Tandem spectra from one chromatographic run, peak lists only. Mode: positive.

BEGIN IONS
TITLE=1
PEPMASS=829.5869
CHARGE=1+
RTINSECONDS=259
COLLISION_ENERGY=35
98.9497 46
102.0234 47
104.8815 54
106.1069 59
111.0920 100
124.0925 66
133.1635 67
251.1933 97
535.1824 100
END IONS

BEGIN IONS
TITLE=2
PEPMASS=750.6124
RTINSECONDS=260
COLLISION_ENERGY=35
86.0965 50
217.1547 23
231.1703 100
260.7072 20
447.3951 38
475.3903 50
509.5832 22
517.9896 21
592.4683 37
705.5574 25
END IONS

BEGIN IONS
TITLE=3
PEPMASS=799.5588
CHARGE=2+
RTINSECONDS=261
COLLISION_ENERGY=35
173.4599 29
203.1432 5
219.1748 100
END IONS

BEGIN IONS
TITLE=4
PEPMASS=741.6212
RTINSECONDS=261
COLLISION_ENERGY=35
86.0964 10
245.1868 7
246.1892 8
402.2991 13
469.3779 12
515.3832 46
582.4633 12
598.4560 21
628.4671 100
711.5419 13
END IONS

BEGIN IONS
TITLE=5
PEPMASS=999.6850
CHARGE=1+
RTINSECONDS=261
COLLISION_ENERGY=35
176.9140 2
194.0299 3
199.8420 3
429.4796 3
567.7222 3
568.5114 3
592.6714 3
702.2516 3
955.6571 7
999.6852 100
END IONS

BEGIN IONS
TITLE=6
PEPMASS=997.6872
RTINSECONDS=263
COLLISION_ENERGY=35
158.0055 85
161.1347 82
644.4463 100
END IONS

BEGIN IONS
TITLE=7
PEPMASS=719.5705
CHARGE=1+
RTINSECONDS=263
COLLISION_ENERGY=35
86.0971 100
199.1824 11
227.1775 8
245.1885 35
334.3127 7
362.3088 5
447.3995 31
475.3947 33
493.4059 7
606.4902 13
END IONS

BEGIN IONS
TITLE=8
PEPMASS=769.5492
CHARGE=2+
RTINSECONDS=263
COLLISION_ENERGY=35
133.0861 100
147.3538 22
147.3629 23
173.4577 65
173.4666 14
177.1124 62
221.1387 32
265.1643 15
385.3691 18
769.5493 23
END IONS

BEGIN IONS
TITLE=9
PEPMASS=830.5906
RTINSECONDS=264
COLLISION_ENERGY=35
118.9882 57
179.0263 62
259.7604 79
277.0330 71
283.2637 85
355.1843 71
413.9928 82
442.3926 72
599.2794 80
610.8102 100
END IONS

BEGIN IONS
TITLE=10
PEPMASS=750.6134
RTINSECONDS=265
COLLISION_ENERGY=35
86.0965 76
179.0829 56
217.1553 100
225.1857 52
239.1734 56
286.1976 56
383.4100 68
486.9421 57
489.4083 68
564.0260 67
END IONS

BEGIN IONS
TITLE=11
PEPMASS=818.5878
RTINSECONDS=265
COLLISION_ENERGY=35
89.0597 85
104.0336 47
125.9708 57
133.0860 58
180.9958 74
187.1492 73
198.8763 71
199.2243 74
700.2491 100
818.5866 83
END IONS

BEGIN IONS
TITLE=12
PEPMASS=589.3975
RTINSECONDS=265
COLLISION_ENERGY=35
135.1033 24
144.0808 26
165.0911 53
183.0950 21
210.0748 23
215.9827 26
218.7977 22
275.1260 26
447.8289 29
589.3943 100
END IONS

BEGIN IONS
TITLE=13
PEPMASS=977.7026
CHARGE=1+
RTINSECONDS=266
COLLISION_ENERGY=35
360.2805 100
415.5104 92
827.6805 94
834.2431 97
END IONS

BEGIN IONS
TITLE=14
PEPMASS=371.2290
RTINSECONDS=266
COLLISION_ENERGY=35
101.0597 56
129.0546 46
147.0651 100
227.2553 43
240.0506 36
252.8966 42
312.2637 41
END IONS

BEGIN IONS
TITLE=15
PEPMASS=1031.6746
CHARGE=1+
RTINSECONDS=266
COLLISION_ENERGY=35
159.0918 31
244.9544 24
355.3468 26
400.3387 23
407.4532 31
473.3904 30
564.2836 33
582.2936 100
684.6488 24
862.1104 24
END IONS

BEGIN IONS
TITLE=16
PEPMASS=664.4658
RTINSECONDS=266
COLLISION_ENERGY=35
84.0023 11
87.0442 12
89.0597 26
133.0860 15
177.0555 14
222.2679 10
439.2065 13
496.2701 25
608.3970 15
664.4681 100
END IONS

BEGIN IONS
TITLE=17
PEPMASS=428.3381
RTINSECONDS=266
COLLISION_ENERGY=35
89.0599 22
102.0257 19
103.1075 21
119.0389 20
392.2409 22
410.2526 100
END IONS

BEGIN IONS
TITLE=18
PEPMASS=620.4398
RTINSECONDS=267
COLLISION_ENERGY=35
89.0598 31
133.0861 20
227.2007 24
277.2162 33
334.2417 24
352.2532 29
560.5239 23
602.4828 26
603.4092 25
620.4421 100
END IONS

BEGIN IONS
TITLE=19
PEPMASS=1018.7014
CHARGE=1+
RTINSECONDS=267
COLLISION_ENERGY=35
161.9896 27
198.9906 30
250.8401 34
322.2068 35
411.4992 36
419.3333 38
578.3008 55
582.2918 69
596.3062 100
929.5944 45
END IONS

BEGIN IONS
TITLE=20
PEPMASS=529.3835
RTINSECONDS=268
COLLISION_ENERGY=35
89.0597 100
110.8815 39
133.0859 65
163.9808 44
248.9546 55
324.8939 61
359.8329 41
360.2941 41
399.4204 38
416.3360 41
END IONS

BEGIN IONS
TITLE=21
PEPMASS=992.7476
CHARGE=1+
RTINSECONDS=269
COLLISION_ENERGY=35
105.8860 36
129.8770 47
174.0836 54
261.9180 66
267.7112 57
358.1461 56
558.3239 67
567.2032 56
712.4667 100
END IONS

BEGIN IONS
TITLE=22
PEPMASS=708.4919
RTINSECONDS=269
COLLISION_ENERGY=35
89.0602 48
133.0871 31
383.1448 24
439.2090 46
495.2709 50
551.3309 46
607.3965 62
619.5372 25
663.4611 94
708.5004 100
END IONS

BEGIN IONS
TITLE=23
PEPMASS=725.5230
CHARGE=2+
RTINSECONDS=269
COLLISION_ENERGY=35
133.0860 52
173.4602 100
177.1122 22
306.3168 27
366.3387 27
519.4544 17
537.4649 17
561.4627 49
639.5329 23
663.5321 44
END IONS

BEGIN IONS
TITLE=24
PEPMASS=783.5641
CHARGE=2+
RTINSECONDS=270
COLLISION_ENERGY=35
147.3394 14
147.3475 20
147.3573 40
147.3679 22
147.3768 16
173.4593 100
222.5723 14
244.9665 14
576.2654 14
1477.0248 20
END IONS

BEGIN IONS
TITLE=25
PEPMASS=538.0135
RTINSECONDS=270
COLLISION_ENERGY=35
89.0598 100
95.9457 46
139.0073 50
144.9413 45
144.9488 49
153.0925 49
164.0150 48
309.8070 55
312.1490 47
END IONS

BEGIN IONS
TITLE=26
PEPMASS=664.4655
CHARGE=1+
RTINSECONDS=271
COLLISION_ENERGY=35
89.0597 30
133.0860 20
233.1902 13
277.2165 34
450.4387 10
488.4047 10
495.2690 17
552.3329 21
647.4371 22
664.4684 100
END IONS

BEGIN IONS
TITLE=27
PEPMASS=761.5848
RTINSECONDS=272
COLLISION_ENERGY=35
89.0597 97
133.0862 100
204.8524 41
242.0887 42
293.7441 41
342.9673 44
431.1841 47
492.1825 47
526.0308 57
761.5904 84
END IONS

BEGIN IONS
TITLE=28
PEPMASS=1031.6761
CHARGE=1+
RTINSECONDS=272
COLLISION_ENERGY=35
177.9385 37
226.9570 35
241.0829 38
244.7339 36
318.1468 49
321.8616 39
582.2922 100
903.4755 42
911.9751 42
918.9070 49
END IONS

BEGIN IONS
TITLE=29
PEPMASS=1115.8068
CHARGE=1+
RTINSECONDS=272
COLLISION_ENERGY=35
183.1131 17
201.1240 16
330.0565 14
390.4388 14
444.0258 15
629.3664 55
630.5722 15
647.3784 100
711.5132 16
1060.6301 17
END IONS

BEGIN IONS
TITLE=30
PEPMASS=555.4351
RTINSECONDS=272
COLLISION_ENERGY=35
88.9470 29
89.0598 100
133.0862 59
163.8453 29
177.1126 31
241.1065 29
247.8943 29
260.1564 30
320.7331 27
403.8808 31
END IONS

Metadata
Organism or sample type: Homo sapiens
Instrument: Obitrap ID-X Tribrid
Study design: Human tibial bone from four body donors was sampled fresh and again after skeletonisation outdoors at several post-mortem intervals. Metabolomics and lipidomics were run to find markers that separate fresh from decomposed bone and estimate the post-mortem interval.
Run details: decomposition stage: Skeletonised; material: tibial bone; method: reversed-phase C18, positive ESI, lipidomics; time: 219 days post-mortem; clinical group: deceased body donor
Dataset: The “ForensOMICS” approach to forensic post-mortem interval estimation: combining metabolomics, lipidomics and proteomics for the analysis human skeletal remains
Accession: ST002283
